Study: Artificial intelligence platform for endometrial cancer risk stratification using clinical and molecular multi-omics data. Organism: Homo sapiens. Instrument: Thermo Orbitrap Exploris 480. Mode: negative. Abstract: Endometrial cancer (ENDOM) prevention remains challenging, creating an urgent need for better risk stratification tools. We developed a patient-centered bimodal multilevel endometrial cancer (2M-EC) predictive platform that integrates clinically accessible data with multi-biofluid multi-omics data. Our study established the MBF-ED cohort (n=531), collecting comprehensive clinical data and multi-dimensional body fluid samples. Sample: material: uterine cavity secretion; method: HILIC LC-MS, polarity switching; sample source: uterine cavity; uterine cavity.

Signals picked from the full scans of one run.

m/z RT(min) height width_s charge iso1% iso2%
309.255 8.48 1.3e6 4 - - -
221.067 8.48 6.8e5 7 - - -
567.154 8.48 4.2e5 6 1 23 -
665.215 8.49 4.3e6 6 1 29 8
126.905 8.49 3.5e6 3 - - -
545.172 8.49 3.1e6 6 1 24 7
383.120 8.49 2.2e6 6 1 16 4
728.210 8.49 1.3e6 6 1 28 7
587.183 8.49 1.2e6 6 1 25 -
701.191 8.49 8.0e5 5 1 26 35
763.191 8.49 7.1e5 6 1 27 -
627.175 8.49 6.8e5 6 1 27 -
73.030 8.49 6.6e5 17 - - -
503.162 8.49 6.2e5 6 1 20 -
134.895 8.49 4.1e5 6 - - -
806.233 8.49 3.8e5 7 1 53 -
341.109 8.49 3.7e5 6 - - -
855.849 8.49 3.6e5 5 - - -
747.218 8.50 3.8e5 6 1 33 -
350.109 8.51 6.5e5 24 1 23 -
288.073 8.52 6.0e5 31 - - -
96.970 8.54 4.1e6 35 - - -
116.929 8.56 1.3e6 18 - - -
75.009 8.57 1.3e6 3 - - -
345.232 8.57 8.7e5 3 - - -
88.040 8.57 6.8e5 84 - - -
74.025 8.60 8.6e5 80 - - -
126.905 8.64 2.0e6 3 - - -
75.009 8.66 1.2e6 3 - - -
73.030 8.66 6.7e5 8 - - -
74.025 8.70 8.3e5 7 - - -
112.052 8.70 4.1e5 12 - - -
103.040 8.74 2.0e6 43 - - -
73.030 8.75 5.9e5 6 - - -
827.267 8.76 9.3e5 5 1 33 11
215.067 8.82 4.0e5 56 - - -
90.028 8.84 5.1e5 7 - - -
343.995 8.85 1.8e6 15 1 12 -
625.186 8.87 5.3e5 5 1 24 -
116.072 8.88 4.0e5 5 - - -
78.959 8.90 1.9e6 3 - - -
989.320 8.90 5.4e5 5 1 47 16
141.017 8.91 4.2e6 3 - - -
78.959 8.95 1.9e6 5 - - -
191.020 8.97 2.7e6 20 1 7 -
291.083 8.97 6.4e5 13 1 13 -
111.009 8.97 4.8e5 11 - - -
78.959 9.01 1.8e6 5 - - -
75.009 9.03 1.4e6 22 - - -
116.072 9.03 4.0e5 5 - - -
121.030 9.04 3.9e5 129 - - -
73.030 9.06 6.1e5 17 - - -
173.104 9.09 3.3e6 11 1 7 -
131.083 9.09 1.5e6 24 - - -
78.959 9.10 1.5e6 7 - - -
255.108 9.10 6.9e5 11 1 10 -
116.072 9.13 4.5e5 6 1 8 -
88.040 9.15 6.3e5 13 - - -
124.040 9.15 5.9e5 13 - - -
87.009 9.15 3.6e5 18 - - -
73.030 9.17 6.5e5 5 - - -
103.040 9.18 2.7e6 15 - - -
116.072 9.18 5.3e5 5 - - -
323.146 9.19 6.1e5 7 - - -
87.009 9.19 3.6e5 8 - - -
485.199 9.22 5.0e5 7 1 20 -
227.101 9.24 7.1e5 13 - - -
78.919 9.26 4.1e5 11 - - -
126.905 9.27 8.3e5 50 - - -
124.007 9.27 7.3e5 8 - - -
73.030 9.29 6.2e5 6 - - -
116.072 9.29 5.4e5 21 - - -
116.929 9.33 2.1e6 13 - - -
119.017 9.33 3.8e5 28 - - -
74.025 9.34 1.1e6 35 - - -
90.028 9.34 7.1e5 72 - - -
80.917 9.34 5.1e5 11 - - -
75.009 9.35 1.5e6 15 - - -
73.030 9.35 6.3e5 3 - - -
78.919 9.36 5.4e5 7 - - -
141.017 9.37 3.9e6 8 - - -
135.030 9.38 1.1e6 56 1 5 -
119.017 9.38 4.0e5 7 - - -
146.046 9.38 3.9e5 7 - - -
147.030 9.38 3.9e5 50 - - -
73.030 9.40 5.9e5 3 - - -
221.155 9.41 4.6e5 63 - - -
154.062 9.41 4.0e5 60 - - -
195.051 9.43 2.7e6 52 - - -
96.970 9.43 1.5e6 13 - - -
285.989 9.43 1.1e6 74 - - -
124.007 9.43 5.3e5 5 - - -
80.917 9.44 6.8e5 6 - - -
165.041 9.44 3.8e5 51 - - -
75.009 9.46 1.5e6 8 - - -
80.917 9.51 7.3e5 4 - - -
141.017 9.52 3.1e6 9 - - -
283.130 9.52 7.5e5 56 - - -
882.868 9.52 5.8e5 51 - - -
119.017 9.52 4.7e5 9 - - -
